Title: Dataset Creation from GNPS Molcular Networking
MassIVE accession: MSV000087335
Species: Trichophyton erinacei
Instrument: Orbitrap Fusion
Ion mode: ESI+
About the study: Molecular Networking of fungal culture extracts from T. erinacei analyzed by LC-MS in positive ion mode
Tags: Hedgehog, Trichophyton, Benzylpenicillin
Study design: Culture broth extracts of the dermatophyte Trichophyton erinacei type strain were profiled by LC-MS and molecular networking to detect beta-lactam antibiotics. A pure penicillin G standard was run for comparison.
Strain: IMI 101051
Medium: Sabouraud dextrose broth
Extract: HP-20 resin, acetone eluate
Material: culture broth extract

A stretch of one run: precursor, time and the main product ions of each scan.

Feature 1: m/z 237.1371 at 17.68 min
| m/z | rel. int. |
|---|---|
| 227.094 | 17 |
| 220.061 | 6 |
| 219.199 | 28 |
| 218.090 | 11 |
| 210.082 | 26 |
| 209.100 | 100 |
| 208.138 | 17 |
| 206.003 | 8 |
| 195.066 | 14 |
| 194.074 | 21 |
| 193.170 | 47 |
| 192.162 | 5 |
| 191.217 | 24 |
| 190.069 | 9 |
| 181.076 | 8 |
| 180.131 | 4 |
| 175.087 | 6 |
| 167.960 | 3 |
| 167.146 | 3 |
| 164.087 | 4 |
| 163.105 | 3 |
| 151.156 | 39 |
| 149.152 | 4 |
| 147.973 | 3 |
| 138.081 | 3 |
| 137.078 | 8 |
| 135.110 | 4 |
| 120.987 | 3 |

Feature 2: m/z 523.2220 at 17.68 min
| m/z | rel. int. |
|---|---|
| 506.169 | 47 |
| 505.276 | 100 |
| 504.251 | 37 |
| 496.117 | 30 |
| 495.285 | 73 |
| 494.301 | 21 |
| 487.345 | 45 |
| 480.254 | 14 |
| 479.108 | 15 |
| 478.161 | 25 |
| 477.260 | 22 |
| 476.146 | 29 |
| 475.120 | 12 |
| 469.333 | 13 |
| 461.179 | 9 |
| 451.149 | 18 |
| 448.056 | 8 |
| 410.017 | 8 |
| 409.097 | 16 |
| 408.158 | 87 |
| 406.093 | 20 |
| 404.976 | 13 |
| 396.191 | 11 |
| 392.242 | 14 |
| 391.091 | 10 |
| 378.092 | 9 |
| 357.163 | 10 |
| 325.025 | 8 |

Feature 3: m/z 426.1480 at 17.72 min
| m/z | rel. int. |
|---|---|
| 409.117 | 8 |
| 408.112 | 30 |
| 383.095 | 2 |
| 380.100 | 5 |
| 309.115 | 9 |
| 292.039 | 19 |
| 291.073 | 100 |
| 281.180 | 3 |
| 279.200 | 2 |
| 264.024 | 4 |
| 263.076 | 26 |
| 261.044 | 6 |

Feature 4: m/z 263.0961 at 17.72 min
| m/z | rel. int. |
|---|---|
| 246.110 | 3 |
| 245.120 | 5 |
| 236.098 | 16 |
| 235.128 | 59 |
| 234.084 | 15 |
| 233.090 | 5 |
| 232.016 | 3 |
| 223.060 | 2 |
| 222.106 | 3 |
| 221.104 | 14 |
| 218.037 | 4 |
| 217.102 | 11 |
| 209.095 | 2 |
| 208.090 | 16 |
| 207.113 | 54 |
| 206.110 | 100 |
| 205.126 | 10 |
| 195.115 | 3 |
| 193.057 | 4 |
| 192.097 | 3 |
| 181.050 | 3 |
| 180.074 | 10 |

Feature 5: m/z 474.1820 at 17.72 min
| m/z | rel. int. |
|---|---|
| 457.146 | 14 |
| 456.151 | 43 |
| 455.307 | 4 |
| 438.173 | 2 |
| 430.104 | 3 |
| 429.148 | 8 |
| 428.146 | 21 |
| 427.149 | 32 |
| 426.148 | 100 |
| 380.167 | 3 |
| 328.051 | 3 |
| 327.085 | 12 |
| 310.096 | 6 |
| 309.115 | 25 |
| 291.106 | 3 |
| 281.098 | 4 |
| 279.055 | 2 |
| 261.047 | 5 |

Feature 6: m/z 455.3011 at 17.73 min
| m/z | rel. int. |
|---|---|
| 438.335 | 13 |
| 437.360 | 59 |
| 436.322 | 9 |
| 428.070 | 6 |
| 427.101 | 3 |
| 426.072 | 100 |
| 419.143 | 15 |
| 410.119 | 31 |
| 382.147 | 2 |
| 372.680 | 3 |
| 369.255 | 3 |
| 367.248 | 3 |
| 357.171 | 3 |
| 351.245 | 3 |
| 339.065 | 3 |
| 331.329 | 3 |
| 323.218 | 2 |
| 309.126 | 14 |
| 295.968 | 4 |
| 291.000 | 28 |
| 267.058 | 3 |
| 263.202 | 13 |
| 225.017 | 2 |
| 223.109 | 5 |
| 211.022 | 3 |
| 201.228 | 4 |
| 175.085 | 3 |
| 141.188 | 4 |

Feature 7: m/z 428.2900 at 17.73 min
| m/z | rel. int. |
|---|---|
| 411.986 | 3 |
| 411.275 | 30 |
| 410.245 | 100 |
| 382.213 | 3 |
| 371.192 | 5 |
| 370.132 | 3 |
| 354.097 | 20 |
| 353.178 | 82 |
| 336.328 | 10 |
| 335.345 | 77 |
| 328.242 | 3 |
| 318.157 | 10 |
| 317.292 | 13 |
| 307.378 | 6 |
| 306.026 | 3 |
| 281.309 | 2 |
| 253.108 | 4 |
| 243.133 | 4 |
| 211.147 | 3 |

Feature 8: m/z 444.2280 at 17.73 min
| m/z | rel. int. |
|---|---|
| 428.847 | 13 |
| 427.208 | 92 |
| 426.119 | 52 |
| 425.138 | 10 |
| 418.256 | 15 |
| 417.258 | 52 |
| 416.224 | 100 |
| 415.178 | 14 |
| 407.975 | 13 |
| 401.071 | 20 |
| 399.190 | 53 |
| 398.041 | 13 |
| 385.070 | 12 |
| 369.225 | 25 |
| 365.319 | 10 |
| 339.079 | 9 |
| 332.020 | 17 |
| 331.131 | 94 |
| 317.310 | 9 |
| 313.265 | 9 |
| 301.285 | 19 |
| 297.004 | 12 |
| 280.010 | 15 |
| 277.074 | 11 |
| 275.227 | 12 |
| 271.133 | 9 |
| 252.119 | 9 |
| 167.030 | 13 |

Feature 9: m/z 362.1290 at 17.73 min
| m/z | rel. int. |
|---|---|
| 345.153 | 4 |
| 344.233 | 12 |
| 343.182 | 19 |
| 334.962 | 9 |
| 334.171 | 20 |
| 333.223 | 23 |
| 329.109 | 3 |
| 320.095 | 3 |
| 318.214 | 4 |
| 317.138 | 9 |
| 316.090 | 5 |
| 315.240 | 4 |
| 301.146 | 4 |
| 292.184 | 5 |
| 291.119 | 13 |
| 290.120 | 6 |
| 289.173 | 3 |
| 275.056 | 5 |
| 272.842 | 4 |
| 268.055 | 3 |
| 259.071 | 3 |
| 257.292 | 4 |
| 249.047 | 3 |
| 248.061 | 16 |
| 247.069 | 100 |
| 231.144 | 2 |
| 220.137 | 2 |
| 161.033 | 3 |

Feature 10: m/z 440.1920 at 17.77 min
| m/z | rel. int. |
|---|---|
| 423.171 | 13 |
| 422.169 | 43 |
| 421.396 | 3 |
| 412.223 | 3 |
| 396.087 | 3 |
| 395.098 | 13 |
| 394.141 | 39 |
| 393.167 | 28 |
| 392.167 | 100 |
| 376.172 | 2 |
| 346.164 | 4 |
| 328.106 | 3 |
| 327.120 | 12 |
| 310.076 | 7 |
| 309.091 | 30 |
| 291.076 | 2 |
| 281.144 | 3 |
| 261.040 | 3 |

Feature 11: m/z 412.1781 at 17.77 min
| m/z | rel. int. |
|---|---|
| 395.110 | 41 |
| 394.120 | 100 |
| 366.128 | 2 |
| 344.075 | 4 |
| 327.182 | 18 |
| 326.154 | 73 |
| 310.062 | 4 |
| 309.069 | 14 |
| 306.095 | 2 |
| 298.203 | 2 |
| 280.010 | 3 |
| 268.022 | 2 |
| 257.048 | 4 |

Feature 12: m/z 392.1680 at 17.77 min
| m/z | rel. int. |
|---|---|
| 347.146 | 42 |
| 346.138 | 100 |
| 280.061 | 13 |
| 279.100 | 38 |
| 262.080 | 23 |
| 261.063 | 92 |
| 251.104 | 2 |
| 233.133 | 21 |

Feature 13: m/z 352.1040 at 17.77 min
| m/z | rel. int. |
|---|---|
| 335.093 | 5 |
| 334.179 | 7 |
| 333.239 | 10 |
| 325.118 | 11 |
| 324.142 | 22 |
| 323.195 | 12 |
| 309.085 | 21 |
| 308.134 | 86 |
| 307.165 | 8 |
| 306.155 | 9 |
| 305.178 | 7 |
| 291.010 | 4 |
| 290.103 | 8 |
| 281.057 | 6 |
| 280.077 | 24 |
| 275.098 | 6 |
| 274.125 | 3 |
| 268.031 | 3 |
| 267.085 | 19 |
| 266.002 | 15 |
| 265.011 | 72 |
| 264.022 | 4 |
| 263.036 | 15 |
| 253.190 | 3 |
| 239.066 | 4 |
| 237.048 | 8 |
| 207.070 | 19 |
| 206.079 | 100 |

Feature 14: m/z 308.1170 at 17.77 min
| m/z | rel. int. |
|---|---|
| 291.060 | 34 |
| 290.082 | 100 |
| 281.048 | 3 |
| 280.095 | 10 |
| 276.041 | 3 |
| 275.098 | 9 |
| 274.227 | 5 |
| 265.023 | 17 |
| 263.098 | 8 |
| 262.125 | 3 |
| 249.160 | 3 |
| 248.144 | 5 |
| 238.049 | 6 |
| 237.069 | 5 |
| 223.105 | 7 |
| 222.087 | 4 |
| 206.209 | 4 |
| 169.085 | 7 |
| 140.014 | 22 |

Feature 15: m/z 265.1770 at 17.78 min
| m/z | rel. int. |
|---|---|
| 238.040 | 7 |
| 237.156 | 100 |
| 208.982 | 8 |
| 197.127 | 25 |
| 181.118 | 22 |
| 154.096 | 8 |
| 152.900 | 3 |
| 152.046 | 29 |

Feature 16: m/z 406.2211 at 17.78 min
| m/z | rel. int. |
|---|---|
| 389.142 | 29 |
| 388.167 | 59 |
| 387.251 | 100 |
| 379.149 | 23 |
| 378.199 | 76 |
| 377.270 | 63 |
| 376.184 | 19 |
| 369.217 | 11 |
| 365.097 | 16 |
| 363.173 | 23 |
| 362.182 | 23 |
| 361.190 | 31 |
| 360.286 | 52 |
| 359.173 | 16 |
| 347.155 | 17 |
| 346.113 | 68 |
| 335.234 | 20 |
| 321.013 | 10 |
| 317.033 | 10 |
| 307.262 | 19 |
| 293.191 | 77 |
| 292.134 | 15 |
| 291.046 | 19 |
| 275.258 | 15 |
| 265.117 | 16 |
| 264.027 | 15 |
| 263.041 | 53 |
| 247.237 | 10 |

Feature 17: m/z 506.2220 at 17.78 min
| m/z | rel. int. |
|---|---|
| 488.238 | 6 |
| 432.211 | 15 |
| 431.185 | 100 |
| 404.200 | 9 |
| 403.194 | 58 |
| 336.157 | 7 |
| 319.151 | 8 |
| 318.121 | 42 |
| 261.179 | 6 |
| 233.232 | 4 |
| 171.080 | 4 |

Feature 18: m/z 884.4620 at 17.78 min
| m/z | rel. int. |
|---|---|
| 868.448 | 4 |
| 867.456 | 32 |
| 866.456 | 100 |
| 857.495 | 27 |
| 856.470 | 88 |
| 840.459 | 5 |
| 839.484 | 11 |
| 809.482 | 4 |
| 784.259 | 3 |
| 782.408 | 6 |
| 772.323 | 15 |
| 771.392 | 30 |
| 754.371 | 4 |
| 753.387 | 16 |
| 743.281 | 4 |
| 714.349 | 30 |
| 696.342 | 12 |
| 687.431 | 3 |
| 686.376 | 5 |
| 670.184 | 3 |
| 669.308 | 5 |
| 641.391 | 4 |
| 601.339 | 15 |
| 573.280 | 9 |
| 567.348 | 6 |
| 556.293 | 8 |
| 539.308 | 3 |
| 488.089 | 3 |

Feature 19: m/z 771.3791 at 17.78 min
| m/z | rel. int. |
|---|---|
| 755.870 | 4 |
| 754.409 | 35 |
| 753.361 | 100 |
| 752.597 | 3 |
| 744.366 | 31 |
| 743.413 | 52 |
| 742.139 | 4 |
| 736.384 | 3 |
| 735.221 | 3 |
| 727.201 | 4 |
| 726.340 | 4 |
| 661.268 | 3 |
| 659.340 | 6 |
| 658.305 | 21 |
| 657.131 | 6 |
| 640.217 | 4 |
| 624.267 | 6 |
| 602.542 | 5 |
| 601.265 | 15 |
| 573.297 | 6 |
| 556.368 | 6 |
| 546.296 | 3 |
| 529.206 | 3 |
| 489.159 | 3 |
| 488.154 | 6 |
| 454.100 | 4 |
| 341.145 | 3 |
| 312.999 | 3 |

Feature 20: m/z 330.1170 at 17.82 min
| m/z | rel. int. |
|---|---|
| 314.071 | 6 |
| 313.096 | 43 |
| 312.133 | 100 |
| 311.222 | 2 |
| 303.107 | 7 |
| 302.119 | 3 |
| 301.068 | 4 |
| 288.115 | 10 |
| 287.101 | 33 |
| 285.060 | 3 |
| 284.174 | 4 |
| 279.084 | 3 |
| 275.031 | 10 |
| 274.108 | 28 |
| 262.066 | 4 |
| 261.052 | 31 |
| 236.162 | 5 |
| 225.115 | 12 |
| 224.140 | 97 |
| 223.074 | 27 |
| 213.091 | 11 |
| 210.124 | 6 |
| 196.051 | 11 |
| 195.079 | 70 |
| 185.107 | 10 |
| 169.102 | 2 |
| 168.055 | 10 |
| 167.093 | 77 |

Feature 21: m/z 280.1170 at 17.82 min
| m/z | rel. int. |
|---|---|
| 263.128 | 5 |
| 262.100 | 13 |
| 237.061 | 8 |
| 227.100 | 11 |
| 210.042 | 15 |
| 209.099 | 100 |
| 181.081 | 5 |
| 169.123 | 3 |

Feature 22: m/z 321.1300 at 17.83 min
| m/z | rel. int. |
|---|---|
| 312.026 | 6 |
| 311.060 | 22 |
| 304.214 | 4 |
| 303.228 | 10 |
| 294.056 | 23 |
| 293.050 | 100 |
| 276.257 | 4 |
| 275.140 | 3 |

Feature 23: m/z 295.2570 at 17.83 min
| m/z | rel. int. |
|---|---|
| 285.084 | 14 |
| 284.084 | 48 |
| 282.039 | 4 |
| 278.173 | 8 |
| 277.152 | 21 |
| 276.168 | 4 |
| 268.133 | 7 |
| 267.165 | 14 |
| 266.130 | 8 |
| 264.038 | 4 |
| 250.172 | 27 |
| 249.183 | 100 |
| 240.098 | 17 |
| 236.079 | 4 |
| 227.941 | 5 |
| 227.113 | 7 |
| 224.109 | 7 |
| 210.991 | 27 |
| 210.108 | 26 |
| 209.096 | 5 |
| 196.141 | 5 |
| 183.083 | 6 |
| 182.096 | 20 |
| 181.169 | 10 |
| 176.006 | 7 |
| 165.152 | 4 |
| 148.146 | 6 |
| 136.123 | 21 |

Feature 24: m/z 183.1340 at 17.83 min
| m/z | rel. int. |
|---|---|
| 156.078 | 8 |
| 155.177 | 100 |
| 139.148 | 3 |
| 138.100 | 95 |
| 127.104 | 12 |
| 69.993 | 5 |

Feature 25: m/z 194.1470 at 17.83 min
| m/z | rel. int. |
|---|---|
| 188.980 | 7 |
| 188.011 | 3 |
| 180.061 | 6 |
| 179.070 | 20 |
| 176.942 | 3 |
| 176.059 | 22 |
| 175.129 | 38 |
| 167.099 | 62 |
| 166.162 | 100 |
| 165.169 | 43 |
| 153.051 | 18 |
| 152.080 | 50 |
| 151.075 | 18 |
| 149.165 | 5 |
| 147.157 | 5 |
| 138.097 | 27 |
| 135.116 | 6 |
| 133.078 | 9 |
| 124.107 | 12 |
| 122.019 | 7 |
| 110.099 | 5 |
| 107.051 | 10 |
| 105.104 | 4 |
| 98.121 | 12 |
| 96.102 | 4 |
| 81.035 | 6 |
| 70.095 | 45 |
| 67.947 | 5 |

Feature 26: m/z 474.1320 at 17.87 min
| m/z | rel. int. |
|---|---|
| 457.202 | 19 |
| 456.166 | 45 |
| 455.270 | 6 |
| 446.120 | 2 |
| 430.134 | 3 |
| 429.160 | 9 |
| 428.148 | 22 |
| 427.082 | 33 |
| 426.136 | 100 |
| 410.120 | 3 |
| 380.136 | 2 |
| 328.123 | 4 |
| 327.103 | 13 |
| 310.064 | 6 |
| 309.087 | 31 |
| 281.125 | 5 |
| 279.080 | 2 |
| 261.104 | 4 |

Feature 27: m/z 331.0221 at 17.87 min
| m/z | rel. int. |
|---|---|
| 328.109 | 5 |
| 327.021 | 5 |
| 325.893 | 5 |
| 314.113 | 6 |
| 313.150 | 9 |
| 312.011 | 6 |
| 304.322 | 8 |
| 287.059 | 100 |
| 285.921 | 4 |
| 276.185 | 4 |
| 271.166 | 13 |
| 226.027 | 3 |
| 221.254 | 6 |
| 218.054 | 10 |
| 217.030 | 6 |
| 215.055 | 3 |
| 189.957 | 3 |
| 127.052 | 3 |
| 105.130 | 3 |

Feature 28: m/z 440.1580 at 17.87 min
| m/z | rel. int. |
|---|---|
| 423.155 | 11 |
| 422.144 | 38 |
| 395.148 | 9 |
| 394.155 | 32 |
| 393.164 | 29 |
| 392.183 | 100 |
| 347.155 | 2 |
| 346.184 | 4 |
| 328.098 | 2 |
| 327.150 | 7 |
| 310.091 | 3 |
| 309.114 | 19 |
| 280.991 | 3 |
| 261.050 | 3 |

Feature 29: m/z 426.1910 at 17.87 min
| m/z | rel. int. |
|---|---|
| 409.143 | 15 |
| 408.189 | 33 |
| 398.192 | 3 |
| 383.296 | 6 |
| 381.066 | 4 |
| 380.119 | 26 |
| 341.094 | 3 |
| 313.138 | 3 |
| 310.044 | 3 |
| 309.152 | 16 |
| 308.101 | 16 |
| 307.096 | 22 |
| 295.117 | 3 |
| 292.071 | 26 |
| 291.108 | 100 |
| 281.212 | 5 |
| 279.033 | 11 |
| 264.104 | 3 |
| 263.134 | 22 |
| 261.058 | 26 |
| 233.089 | 10 |

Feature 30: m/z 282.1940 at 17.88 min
| m/z | rel. int. |
|---|---|
| 255.180 | 9 |
| 254.197 | 48 |
| 237.088 | 17 |
| 236.171 | 83 |
| 227.135 | 22 |
| 226.119 | 100 |
| 208.098 | 3 |
| 194.148 | 4 |
| 184.115 | 5 |
| 183.117 | 7 |
| 182.111 | 48 |
| 181.063 | 20 |
| 180.086 | 81 |
| 169.971 | 3 |
| 169.109 | 34 |
| 168.110 | 52 |
| 167.122 | 29 |
| 164.989 | 2 |

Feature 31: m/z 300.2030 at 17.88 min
| m/z | rel. int. |
|---|---|
| 286.062 | 2 |
| 283.178 | 2 |
| 282.167 | 11 |
| 273.083 | 2 |
| 272.070 | 5 |
| 255.071 | 22 |
| 254.156 | 100 |
| 236.161 | 5 |
| 226.159 | 5 |
| 198.094 | 6 |
| 186.031 | 3 |
| 185.085 | 7 |
| 170.073 | 3 |
| 168.098 | 9 |

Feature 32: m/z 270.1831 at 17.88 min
| m/z | rel. int. |
|---|---|
| 243.092 | 3 |
| 242.156 | 17 |
| 225.189 | 18 |
| 224.225 | 100 |
| 215.014 | 13 |
| 214.098 | 90 |
| 169.060 | 5 |
| 168.099 | 23 |
| 156.902 | 3 |
| 155.982 | 16 |
| 155.002 | 22 |

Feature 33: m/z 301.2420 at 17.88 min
| m/z | rel. int. |
|---|---|
| 284.245 | 32 |
| 283.186 | 100 |
| 273.172 | 26 |
| 271.246 | 38 |
| 265.197 | 37 |
| 255.249 | 63 |
| 253.240 | 21 |
| 244.131 | 31 |
| 243.191 | 89 |
| 241.263 | 45 |
| 227.200 | 41 |
| 225.228 | 59 |
| 215.221 | 32 |
| 213.216 | 34 |
| 201.137 | 37 |
| 199.144 | 41 |
| 187.128 | 26 |
| 185.096 | 42 |
| 175.020 | 21 |
| 173.130 | 37 |
| 163.200 | 21 |
| 161.115 | 31 |
| 159.205 | 22 |
| 149.065 | 20 |
| 147.094 | 37 |
| 145.084 | 34 |
| 133.146 | 23 |
| 107.029 | 28 |

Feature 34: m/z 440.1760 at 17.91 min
| m/z | rel. int. |
|---|---|
| 423.147 | 10 |
| 422.184 | 40 |
| 412.198 | 2 |
| 395.157 | 10 |
| 394.173 | 32 |
| 393.152 | 27 |
| 392.180 | 100 |
| 346.149 | 5 |
| 328.092 | 2 |
| 327.131 | 9 |
| 310.115 | 4 |
| 309.116 | 22 |
| 261.036 | 3 |

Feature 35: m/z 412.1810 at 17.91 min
| m/z | rel. int. |
|---|---|
| 395.160 | 27 |
| 394.152 | 88 |
| 393.203 | 4 |
| 383.415 | 3 |
| 367.225 | 4 |
| 365.130 | 3 |
| 344.865 | 3 |
| 344.153 | 4 |
| 328.059 | 6 |
| 327.100 | 32 |
| 326.118 | 100 |
| 325.169 | 2 |
| 322.076 | 2 |
| 308.956 | 6 |
| 299.120 | 6 |
| 298.168 | 5 |

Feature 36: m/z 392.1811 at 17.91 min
| m/z | rel. int. |
|---|---|
| 347.075 | 34 |
| 346.165 | 100 |
| 307.067 | 2 |
| 280.066 | 11 |
| 279.094 | 34 |
| 262.039 | 27 |
| 261.032 | 75 |
| 251.164 | 2 |
| 234.166 | 4 |
| 233.148 | 14 |

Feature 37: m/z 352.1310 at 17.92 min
| m/z | rel. int. |
|---|---|
| 335.216 | 15 |
| 334.197 | 12 |
| 333.242 | 27 |
| 325.078 | 18 |
| 324.166 | 100 |
| 323.117 | 55 |
| 315.298 | 4 |
| 309.115 | 16 |
| 308.057 | 39 |
| 307.088 | 9 |
| 306.150 | 6 |
| 305.184 | 10 |
| 295.155 | 5 |
| 290.085 | 5 |
| 280.991 | 5 |
| 280.113 | 10 |
| 275.143 | 6 |
| 267.048 | 11 |
| 266.080 | 9 |
| 265.067 | 31 |
| 263.111 | 6 |
| 262.075 | 4 |
| 253.252 | 8 |
| 239.114 | 5 |
| 237.098 | 7 |
| 207.089 | 8 |
| 206.168 | 47 |
| 192.207 | 4 |

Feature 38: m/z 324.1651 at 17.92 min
| m/z | rel. int. |
|---|---|
| 307.152 | 13 |
| 306.221 | 12 |
| 305.161 | 10 |
| 297.142 | 19 |
| 296.126 | 6 |
| 295.192 | 21 |
| 281.177 | 18 |
| 280.059 | 10 |
| 279.146 | 36 |
| 277.079 | 8 |
| 268.111 | 8 |
| 267.143 | 9 |
| 257.141 | 7 |
| 256.204 | 25 |
| 255.044 | 11 |
| 254.234 | 9 |
| 253.086 | 26 |
| 251.160 | 10 |
| 240.061 | 6 |
| 239.119 | 98 |
| 238.102 | 18 |
| 237.147 | 13 |
| 214.124 | 7 |
| 212.139 | 23 |
| 211.202 | 100 |
| 210.197 | 17 |
| 209.160 | 6 |
| 166.064 | 8 |

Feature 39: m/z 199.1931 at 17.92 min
| m/z | rel. int. |
|---|---|
| 182.966 | 3 |
| 182.011 | 9 |
| 181.093 | 30 |
| 172.086 | 9 |
| 171.093 | 32 |
| 170.195 | 11 |
| 158.192 | 5 |
| 157.048 | 5 |
| 155.087 | 5 |
| 154.127 | 35 |
| 153.170 | 64 |
| 144.002 | 4 |
| 143.062 | 27 |
| 137.076 | 5 |
| 136.119 | 70 |
| 131.100 | 9 |
| 128.126 | 2 |
| 117.045 | 2 |
| 114.917 | 2 |
| 86.064 | 100 |
| 68.011 | 2 |

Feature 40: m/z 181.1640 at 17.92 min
| m/z | rel. int. |
|---|---|
| 167.077 | 2 |
| 165.098 | 23 |
| 163.098 | 2 |
| 154.091 | 13 |
| 153.146 | 100 |
| 136.117 | 12 |
| 125.065 | 2 |
| 124.065 | 4 |
| 113.120 | 14 |
| 87.123 | 2 |
| 86.084 | 48 |
| 70.004 | 14 |
| 68.040 | 5 |

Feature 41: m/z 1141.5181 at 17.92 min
| m/z | rel. int. |
|---|---|
| 1124.528 | 66 |
| 1123.529 | 100 |
| 1114.456 | 5 |
| 1113.472 | 13 |
| 1105.462 | 16 |
| 1096.487 | 8 |
| 1095.474 | 8 |
| 1070.424 | 6 |
| 1052.468 | 9 |
| 1028.476 | 7 |
| 1013.537 | 8 |
| 1012.573 | 6 |
| 1010.444 | 7 |
| 995.459 | 8 |
| 994.565 | 5 |
| 953.395 | 9 |
| 900.031 | 7 |
| 883.459 | 7 |
| 882.384 | 16 |
| 858.399 | 6 |
| 840.373 | 9 |
| 825.332 | 6 |
| 824.426 | 9 |
| 770.398 | 12 |
| 769.327 | 21 |
| 693.348 | 6 |
| 601.308 | 9 |
| 599.233 | 6 |

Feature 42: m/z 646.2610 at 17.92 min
| m/z | rel. int. |
|---|---|
| 629.130 | 46 |
| 628.256 | 100 |
| 627.255 | 68 |
| 623.812 | 11 |
| 619.276 | 21 |
| 618.280 | 51 |
| 617.306 | 35 |
| 615.293 | 16 |
| 610.331 | 10 |
| 609.321 | 15 |
| 603.347 | 11 |
| 602.277 | 12 |
| 601.222 | 33 |
| 600.247 | 36 |
| 599.313 | 13 |
| 582.195 | 13 |
| 580.982 | 14 |
| 579.377 | 12 |
| 575.300 | 20 |
| 534.013 | 15 |
| 532.154 | 10 |
| 531.453 | 10 |
| 527.967 | 10 |
| 515.507 | 20 |
| 514.150 | 25 |
| 488.190 | 10 |
| 486.420 | 23 |
| 452.114 | 10 |

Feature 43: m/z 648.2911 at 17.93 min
| m/z | rel. int. |
|---|---|
| 631.232 | 27 |
| 630.315 | 100 |
| 629.213 | 92 |
| 621.222 | 14 |
| 620.308 | 50 |
| 619.342 | 96 |
| 612.306 | 20 |
| 611.276 | 30 |
| 605.317 | 18 |
| 604.120 | 21 |
| 603.239 | 33 |
| 602.199 | 32 |
| 601.358 | 20 |
| 600.332 | 22 |
| 593.330 | 13 |
| 580.927 | 12 |
| 573.151 | 10 |
| 562.057 | 11 |
| 548.043 | 11 |
| 535.262 | 12 |
| 534.256 | 24 |
| 518.255 | 11 |
| 517.284 | 20 |
| 516.225 | 20 |
| 502.007 | 9 |
| 489.007 | 14 |
| 449.224 | 10 |
| 369.142 | 19 |

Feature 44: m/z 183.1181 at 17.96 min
| m/z | rel. int. |
|---|---|
| 156.083 | 6 |
| 155.154 | 100 |
| 139.093 | 4 |
| 138.171 | 91 |
| 127.147 | 11 |
| 86.094 | 3 |
| 70.069 | 5 |

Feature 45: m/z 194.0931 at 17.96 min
| m/z | rel. int. |
|---|---|
| 190.175 | 6 |
| 180.018 | 3 |
| 179.164 | 9 |
| 176.070 | 23 |
| 175.153 | 55 |
| 166.996 | 46 |
| 166.143 | 100 |
| 165.160 | 54 |
| 153.072 | 3 |
| 152.105 | 29 |
| 151.071 | 6 |
| 147.982 | 3 |
| 147.133 | 3 |
| 138.879 | 2 |
| 138.127 | 26 |
| 135.104 | 5 |
| 133.104 | 10 |
| 125.119 | 5 |
| 124.127 | 8 |
| 119.048 | 6 |
| 109.967 | 3 |
| 108.975 | 3 |
| 105.054 | 20 |
| 98.107 | 9 |
| 82.974 | 6 |
| 80.998 | 9 |
| 71.038 | 5 |
| 69.979 | 55 |

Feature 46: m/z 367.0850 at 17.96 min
| m/z | rel. int. |
|---|---|
| 350.058 | 11 |
| 349.052 | 41 |
| 279.066 | 2 |
| 278.046 | 16 |
| 277.052 | 100 |
| 259.002 | 3 |

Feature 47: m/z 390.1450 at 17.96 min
| m/z | rel. int. |
|---|---|
| 278.017 | 19 |
| 277.093 | 100 |
| 259.981 | 4 |
| 259.036 | 23 |

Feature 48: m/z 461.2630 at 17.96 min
| m/z | rel. int. |
|---|---|
| 445.098 | 7 |
| 444.265 | 49 |
| 443.216 | 100 |
| 442.222 | 39 |
| 434.212 | 29 |
| 433.189 | 61 |
| 432.195 | 11 |
| 425.265 | 13 |
| 418.181 | 8 |
| 417.293 | 8 |
| 416.190 | 26 |
| 415.188 | 31 |
| 414.188 | 15 |
| 406.222 | 11 |
| 405.153 | 29 |
| 390.104 | 8 |
| 387.161 | 9 |
| 371.185 | 7 |
| 353.124 | 9 |
| 349.070 | 65 |
| 348.288 | 12 |
| 347.115 | 9 |
| 337.141 | 8 |
| 331.137 | 7 |
| 330.150 | 7 |
| 329.095 | 8 |
| 313.219 | 9 |
| 275.076 | 7 |

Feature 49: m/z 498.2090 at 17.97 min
| m/z | rel. int. |
|---|---|
| 481.276 | 28 |
| 480.223 | 94 |
| 479.291 | 62 |
| 471.103 | 11 |
| 470.178 | 100 |
| 469.228 | 54 |
| 468.428 | 9 |
| 461.158 | 5 |
| 455.145 | 9 |
| 454.106 | 16 |
| 453.123 | 26 |
| 452.220 | 43 |
| 451.252 | 19 |
| 450.209 | 7 |
| 435.294 | 6 |
| 404.195 | 5 |
| 399.143 | 5 |
| 398.059 | 7 |
| 385.169 | 35 |
| 384.167 | 14 |
| 383.228 | 5 |
| 367.161 | 5 |
| 366.246 | 6 |
| 357.241 | 9 |
| 351.119 | 5 |
| 341.011 | 6 |
| 291.097 | 10 |
| 228.194 | 6 |

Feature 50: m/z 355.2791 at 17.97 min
| m/z | rel. int. |
|---|---|
| 341.151 | 6 |
| 338.256 | 12 |
| 337.149 | 24 |
| 328.184 | 27 |
| 327.140 | 20 |
| 324.151 | 6 |
| 321.321 | 6 |
| 311.982 | 10 |
| 311.072 | 8 |
| 310.089 | 5 |
| 309.378 | 13 |
| 298.954 | 6 |
| 298.098 | 13 |
| 287.924 | 6 |
| 287.018 | 5 |
| 255.218 | 7 |
| 252.877 | 5 |
| 250.998 | 9 |
| 242.156 | 11 |
| 235.875 | 7 |
| 188.175 | 6 |
| 169.072 | 4 |
| 156.146 | 6 |
| 155.142 | 100 |
| 137.011 | 24 |
| 131.149 | 4 |
| 127.098 | 99 |
| 108.929 | 7 |

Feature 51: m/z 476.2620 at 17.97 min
| m/z | rel. int. |
|---|---|
| 459.099 | 7 |
| 458.246 | 15 |
| 457.304 | 18 |
| 449.123 | 3 |
| 448.341 | 5 |
| 447.254 | 2 |
| 440.360 | 4 |
| 439.330 | 5 |
| 430.093 | 3 |
| 363.112 | 2 |
| 360.197 | 16 |
| 359.221 | 61 |
| 351.234 | 4 |
| 346.111 | 26 |
| 345.199 | 100 |
| 341.127 | 3 |
| 333.110 | 3 |
| 331.149 | 10 |
| 327.210 | 6 |
| 317.242 | 15 |
| 299.228 | 6 |
| 263.143 | 4 |
| 249.037 | 4 |
